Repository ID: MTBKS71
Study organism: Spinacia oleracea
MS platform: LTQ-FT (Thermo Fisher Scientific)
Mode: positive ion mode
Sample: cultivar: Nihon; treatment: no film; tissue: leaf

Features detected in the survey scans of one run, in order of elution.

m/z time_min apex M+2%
552.835 32.14 1.1e4 -
789.758 32.14 8.1e3 -
502.579 32.14 7.5e3 -
236.184 32.17 2.5e4 -
691.031 32.17 7.4e3 -
804.063 32.20 2.2e4 -
803.260 32.20 1.5e4 -
1338.433 32.20 1.5e4 -
1105.673 32.20 1.1e4 -
382.030 32.20 9.3e3 -
921.388 32.20 9.1e3 -
394.895 32.24 1.3e4 -
1004.028 32.24 9.9e3 -
368.570 32.24 9.6e3 -
691.056 32.27 2.2e4 -
614.276 32.27 2.2e4 -
552.847 32.27 1.8e4 -
309.998 32.27 1.4e4 -
921.405 32.30 1.2e4 -
1382.074 32.30 1.2e4 -
460.711 32.30 1.1e4 -
789.776 32.33 1.4e4 -
502.594 32.33 1.2e4 -
425.273 32.33 1.1e4 -
818.415 32.33 9.3e3 -
381.036 32.36 1.0e4 -
927.461 32.40 2.8e4 -
795.418 32.40 2.5e4 -
541.282 32.40 2.2e4 -
944.487 32.40 1.5e4 -
663.376 32.40 9.5e3 -
523.360 32.40 8.5e3 -
614.293 32.49 1.5e4 -
691.076 32.49 1.5e4 -
308.001 32.49 1.4e4 -
236.184 32.52 2.2e4 -
789.799 32.52 1.2e4 -
552.864 32.52 1.1e4 -
614.306 32.52 9.4e3 -
460.724 32.52 7.8e3 -
817.514 32.55 1.1e4 -
382.030 32.55 7.4e3 -
378.030 32.58 9.0e3 -
691.068 32.61 1.9e4 -
789.787 32.61 1.4e4 -
368.573 32.61 7.9e3 -
502.595 32.64 1.1e4 -
394.899 32.64 1.1e4 -
425.276 32.64 1.1e4 -
460.714 32.64 1.0e4 -
611.288 32.70 2.4e4 -
316.285 32.70 9.0e3 -
797.434 32.76 1.9e4 -
614.299 32.79 1.4e4 -
691.084 32.79 1.4e4 -
552.869 32.79 1.2e4 -
394.909 32.79 9.4e3 -
502.609 32.79 9.2e3 -
1105.713 32.79 8.4e3 -
425.285 32.79 8.3e3 -
308.001 32.81 1.3e4 -
921.423 32.81 1.0e4 -
614.285 32.84 1.9e4 -
552.857 32.84 1.6e4 -
502.602 32.84 1.2e4 -
394.903 32.84 1.1e4 -
425.280 32.84 1.0e4 -
460.719 32.84 9.9e3 -
215.164 32.84 9.3e3 -
614.276 32.87 1.2e4 -
215.164 32.87 9.3e3 -
691.048 32.90 1.9e4 -
614.265 32.90 1.9e4 -
789.765 32.90 1.5e4 -
425.267 32.90 1.4e4 -
502.585 32.90 1.3e4 -
394.893 32.90 1.2e4 -
812.422 32.90 1.2e4 -
460.704 32.90 1.2e4 -
921.398 32.90 1.0e4 -
368.566 32.90 8.5e3 -
541.282 32.93 2.1e4 -
541.616 32.96 9.2e3 -
552.840 32.99 1.6e4 -
921.383 32.99 1.1e4 -
368.561 32.99 9.8e3 -
394.887 33.02 1.3e4 -
552.830 33.02 1.2e4 -
469.280 33.02 1.1e4 -
502.571 33.02 8.6e3 -
649.326 33.02 7.8e3 -
1120.733 33.05 1.3e4 -
1105.646 33.05 1.0e4 -
425.261 33.05 7.5e3 -
350.117 33.08 2.7e4 -
667.131 33.08 1.3e4 -
691.014 33.11 1.7e4 -
308.001 33.11 1.4e4 -
309.998 33.11 1.3e4 -
394.871 33.11 1.2e4 -
378.030 33.11 7.4e3 -
1105.619 33.14 8.4e3 -
507.273 33.17 1.4e4 -
541.616 33.17 8.4e3 -
659.273 33.20 1.5e4 -
381.036 33.20 1.2e4 -
614.235 33.23 1.6e4 -
552.812 33.23 1.5e4 -
502.558 33.23 1.2e4 -
425.243 33.23 1.1e4 -
460.679 33.23 9.8e3 -
921.337 33.23 9.4e3 -
614.207 33.26 1.2e4 -
552.814 33.29 1.2e4 -
394.869 33.29 1.0e4 -
308.001 33.35 1.2e4 -
745.273 33.35 1.2e4 -
818.915 33.35 7.5e3 -
614.243 33.38 1.8e4 -
552.821 33.38 1.5e4 -
789.743 33.38 1.4e4 -
810.889 33.38 1.4e4 -
394.875 33.38 1.2e4 -
460.689 33.38 1.2e4 -
921.363 33.38 1.1e4 -
1382.019 33.38 1.1e4 -
502.566 33.38 1.0e4 -
425.253 33.38 1.0e4 -
382.030 33.38 8.8e3 -
378.030 33.38 7.8e3 -
236.184 33.41 2.4e4 -
614.257 33.41 1.7e4 -
425.258 33.41 9.1e3 -
394.883 33.41 8.9e3 -
359.733 33.41 7.3e3 -
681.146 33.44 1.0e4 -
921.344 33.44 9.0e3 -
697.141 33.47 2.4e4 -
614.221 33.50 1.4e4 -
502.547 33.50 8.0e3 -
614.251 33.53 1.6e4 -
309.998 33.53 1.4e4 -
691.034 33.59 1.6e4 -
647.380 33.59 1.5e4 -
928.492 33.62 1.5e4 -
614.258 33.62 1.4e4 -
502.576 33.62 1.0e4 -
614.265 33.65 1.8e4 -
691.046 33.65 1.7e4 -
552.840 33.65 1.5e4 -
425.263 33.65 1.2e4 -
502.582 33.65 1.1e4 -
394.890 33.65 1.1e4 -
541.282 33.68 2.7e4 -
1105.652 33.68 1.0e4 -
487.291 33.68 8.5e3 -
368.562 33.68 7.8e3 -
789.779 33.72 1.5e4 -
308.001 33.72 1.3e4 -
236.184 33.75 2.4e4 -
614.287 33.75 7.9e3 -
651.136 33.78 2.2e4 -
614.275 33.78 1.9e4 -
552.848 33.78 1.7e4 -
789.768 33.78 1.5e4 -
502.590 33.78 1.2e4 -
394.894 33.78 1.2e4 -
921.397 33.78 9.9e3 -
1281.173 33.81 8.1e3 -
614.259 33.87 1.3e4 -
552.830 33.87 1.3e4 -
789.749 33.87 1.1e4 -
460.698 33.87 8.8e3 -
469.354 33.90 2.6e4 -
614.245 33.93 1.8e4 -
425.251 33.93 9.8e3 -
541.616 33.93 8.1e3 -
350.117 33.96 2.8e4 -
812.420 33.96 1.4e4 -
460.692 33.96 7.5e3 -
308.001 34.02 1.3e4 -
382.030 34.02 8.3e3 -
691.055 34.05 1.8e4 -
552.853 34.08 1.5e4 -
789.776 34.08 1.4e4 -
394.896 34.08 1.1e4 -
921.399 34.08 1.1e4 -
425.272 34.08 1.1e4 -
1382.073 34.08 9.5e3 -
1105.672 34.08 9.0e3 -
378.030 34.08 7.9e3 -
614.297 34.14 9.2e3 -
502.596 34.17 1.1e4 -
394.899 34.17 1.1e4 -
460.713 34.17 1.0e4 -
425.278 34.17 1.0e4 -
368.572 34.17 8.1e3 -
361.092 34.20 2.0e4 -
345.061 34.20 1.0e4 -
599.410 34.20 7.4e3 -
425.262 34.23 8.1e3 -
691.043 34.26 1.1e4 -
795.418 34.29 2.0e4 -
930.508 34.29 1.6e4 -
812.444 34.29 1.2e4 -
789.800 34.29 1.1e4 -
502.604 34.29 8.2e3 -
691.069 34.32 1.8e4 -
614.286 34.32 1.7e4 -
552.859 34.32 1.2e4 -
663.375 34.32 9.2e3 -
425.275 34.32 8.8e3 -
599.411 34.32 7.9e3 -
309.998 34.35 1.4e4 -
1276.675 34.38 2.1e4 -
614.266 34.38 1.7e4 -
425.264 34.38 1.2e4 -
1105.658 34.38 1.1e4 -
1382.049 34.38 1.0e4 -
1276.422 34.38 9.6e3 -
615.405 34.38 7.7e3 -
1021.941 34.38 7.6e3 -
691.030 34.41 1.4e4 -
552.824 34.41 1.1e4 -
649.396 34.41 1.1e4 -
502.571 34.41 9.6e3 -
394.877 34.41 8.8e3 -
614.236 34.44 1.8e4 -
552.814 34.44 1.6e4 -
308.001 34.47 1.5e4 -
839.372 34.50 1.0e4 -
552.837 34.56 1.5e4 -
460.699 34.56 1.1e4 -
502.580 34.56 1.1e4 -
1105.647 34.56 9.9e3 -
789.757 34.59 1.4e4 -
818.518 34.62 8.1e3 -
236.184 34.68 2.2e4 -
842.419 34.68 1.8e4 -
839.429 34.68 1.3e4 -
541.617 34.68 1.1e4 -
651.136 34.68 7.7e3 -
856.456 34.68 7.2e3 -
308.001 34.71 1.4e4 -
1105.712 34.71 9.4e3 -
1382.122 34.71 8.7e3 -
378.030 34.75 8.6e3 -
789.773 34.81 1.4e4 -
552.844 34.81 1.4e4 -
1382.065 34.81 9.6e3 -
460.704 34.81 8.2e3 -
541.282 34.84 2.3e4 -
614.273 34.84 1.6e4 -
394.894 34.84 1.0e4 -
308.001 34.87 1.4e4 -
236.184 34.90 2.4e4 -
309.998 34.90 1.2e4 -
614.250 34.96 1.8e4 -
552.829 34.96 1.6e4 -
394.880 34.96 1.3e4 -
425.256 34.96 1.1e4 -
502.573 34.96 1.1e4 -
460.689 34.96 1.0e4 -
368.554 34.96 8.3e3 -
1237.691 34.99 2.5e4 -
614.284 34.99 9.7e3 -
691.013 35.05 9.6e3 -
552.812 35.05 7.9e3 -
541.612 35.05 7.8e3 -
921.357 35.05 7.3e3 -
681.146 35.08 1.4e4 -
394.882 35.08 1.0e4 -
614.254 35.12 1.8e4 -
691.029 35.15 1.9e4 -
789.742 35.15 1.4e4 -
309.998 35.18 1.6e4 -
308.001 35.24 1.3e4 -
394.875 35.27 1.0e4 -
921.401 35.30 8.9e3 -
541.282 35.36 2.6e4 -
614.281 35.36 7.9e3 -
350.117 35.39 2.6e4 -
236.183 35.39 2.0e4 -
541.617 35.39 1.0e4 -
551.854 35.39 9.9e3 -
552.821 35.42 1.3e4 -
502.564 35.42 8.9e3 -
490.294 35.45 1.4e4 -
309.998 35.45 1.4e4 -
691.032 35.48 1.6e4 -
502.588 35.54 1.2e4 -
425.265 35.54 1.2e4 -
1125.688 35.57 2.0e4 -
789.766 35.57 1.4e4 -
308.001 35.57 1.3e4 -
394.890 35.57 1.3e4 -
460.703 35.57 1.1e4 -
921.390 35.57 1.1e4 -
1105.658 35.57 1.0e4 -
470.358 35.60 8.5e3 -
368.563 35.63 8.1e3 -
541.282 35.66 2.6e4 -
691.048 35.66 1.8e4 -
614.266 35.66 1.7e4 -
552.841 35.66 1.4e4 -
812.421 35.66 1.3e4 -
502.582 35.66 1.1e4 -
378.030 35.66 7.9e3 -
381.036 35.69 1.3e4 -
394.895 35.69 1.1e4 -
1382.061 35.69 1.1e4 -
425.271 35.69 9.9e3 -
614.278 35.72 1.4e4 -
691.062 35.72 1.4e4 -
552.850 35.72 1.2e4 -
460.710 35.72 8.4e3 -
614.251 35.75 1.5e4 -
552.829 35.75 1.3e4 -
502.574 35.75 8.4e3 -
614.256 35.82 1.4e4 -
789.753 35.82 1.2e4 -
552.831 35.82 1.1e4 -
614.267 35.85 1.6e4 -
552.843 35.85 1.3e4 -
394.892 35.85 1.2e4 -
425.266 35.85 1.0e4 -
460.704 35.85 8.4e3 -
765.443 35.88 1.6e4 -
308.001 35.88 1.6e4 -
839.439 35.88 7.8e3 -
633.401 35.88 7.3e3 -
614.240 35.91 1.1e4 -
921.418 36.00 1.1e4 -
470.358 36.00 7.5e3 -
1455.424 36.03 2.9e4 -
614.300 36.03 1.9e4 -
502.610 36.03 1.1e4 -
425.286 36.03 1.1e4 -
921.437 36.03 1.1e4 -
691.074 36.07 2.0e4 -
1105.687 36.07 1.4e4 -
308.001 36.07 1.4e4 -
1462.101 36.07 1.0e4 -
425.281 36.07 9.3e3 -
350.117 36.10 2.5e4 -
614.288 36.10 1.8e4 -
789.792 36.10 1.4e4 -
460.719 36.10 1.0e4 -
309.998 36.16 1.5e4 -
236.184 36.23 2.4e4 -
827.428 36.23 1.6e4 -
691.101 36.23 9.7e3 -
1133.746 36.26 1.4e4 -
921.408 36.26 1.3e4 -
715.332 36.26 1.2e4 -
610.213 36.26 1.1e4 97
460.712 36.26 1.0e4 -
541.615 36.26 7.8e3 -
696.350 36.26 7.6e3 -
733.381 36.26 7.4e3 -
1335.738 36.30 2.8e4 -
691.034 36.30 2.3e4 -
1485.770 36.30 2.0e4 -
699.358 36.30 1.8e4 -
1148.602 36.30 1.5e4 -
394.881 36.30 1.4e4 -
747.430 36.30 1.0e4 -
378.030 36.30 9.7e3 32
425.265 36.30 9.0e3 -
235.178 36.30 7.4e3 -
1120.734 36.33 2.1e4 -
381.036 36.33 1.3e4 -
460.698 36.33 8.3e3 -
883.434 36.33 7.6e3 -
249.206 36.40 1.5e4 -
309.998 36.40 1.4e4 -
394.902 36.40 1.1e4 -
823.345 36.40 9.0e3 -
266.233 36.44 1.5e4 -
394.911 36.44 1.3e4 -
425.291 36.44 1.1e4 -
921.437 36.44 1.1e4 -
841.406 36.44 1.1e4 -
236.184 36.47 2.4e4 -
1238.025 36.47 1.3e4 -
1238.696 36.47 1.0e4 -
1232.622 36.47 7.7e3 -
249.206 36.51 2.1e4 -
1238.362 36.51 1.3e4 -
508.341 36.54 2.2e4 -
840.403 36.54 2.2e4 -
691.086 36.54 2.0e4 -
552.871 36.54 1.6e4 -
789.810 36.54 1.5e4 -
607.266 36.54 1.1e4 -
502.613 36.58 1.3e4 -
621.355 36.58 9.1e3 -
387.181 36.61 2.3e4 -
404.207 36.61 2.0e4 -
766.207 36.61 1.5e4 -
